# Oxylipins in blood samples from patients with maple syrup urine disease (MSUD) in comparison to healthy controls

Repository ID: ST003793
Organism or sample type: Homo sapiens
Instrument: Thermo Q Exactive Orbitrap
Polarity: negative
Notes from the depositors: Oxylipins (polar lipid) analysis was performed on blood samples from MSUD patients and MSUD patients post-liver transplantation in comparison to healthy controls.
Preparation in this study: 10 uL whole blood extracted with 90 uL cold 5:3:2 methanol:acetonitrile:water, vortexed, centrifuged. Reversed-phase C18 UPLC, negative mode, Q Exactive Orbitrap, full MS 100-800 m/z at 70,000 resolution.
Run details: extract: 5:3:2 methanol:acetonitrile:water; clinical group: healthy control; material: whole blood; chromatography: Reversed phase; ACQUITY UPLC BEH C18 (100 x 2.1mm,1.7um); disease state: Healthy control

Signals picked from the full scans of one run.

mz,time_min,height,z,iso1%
662.249,3.13,5.9e4,-,-
443.229,3.14,3.5e5,1,27
492.237,3.14,2.4e5,1,25
289.106,3.14,6.4e4,-,-
385.206,3.14,5.3e4,-,-
614.276,3.14,1.3e5,1,37
673.289,3.14,6.9e4,-,-
207.102,3.14,6.1e4,-,-
630.307,3.15,2.4e5,1,31
348.998,3.15,5.4e4,-,-
185.118,3.16,4.7e5,1,12
253.106,3.17,6.2e4,-,-
295.132,3.17,1.4e5,-,-
311.104,3.17,6.1e4,-,-
180.102,3.18,2.9e5,1,10
395.190,3.18,2.9e5,1,25
631.242,3.18,2.3e5,1,35
443.156,3.18,1.8e5,1,22
215.165,3.18,8.3e4,-,-
291.128,3.18,5.7e4,-,-
315.182,3.19,2.0e5,-,-
153.091,3.19,7.1e4,-,-
129.091,3.20,1.3e5,-,-
160.975,3.20,2.0e5,-,-
295.109,3.20,1.9e5,-,-
455.229,3.20,5.6e4,-,-
309.207,3.21,2.5e5,1,21
471.242,3.21,1.1e5,-,-
273.117,3.22,2.4e5,-,-
395.207,3.22,1.9e5,1,21
253.145,3.22,1.8e5,-,-
542.255,3.22,1.8e5,1,26
291.197,3.22,1.2e5,-,-
209.154,3.22,9.3e4,-,-
283.025,3.22,2.1e5,1,19
193.086,3.24,1.8e5,-,-
594.305,3.24,1.3e5,1,32
494.289,3.24,7.5e4,-,-
497.276,3.24,7.0e4,-,-
178.979,3.24,1.0e5,-,-
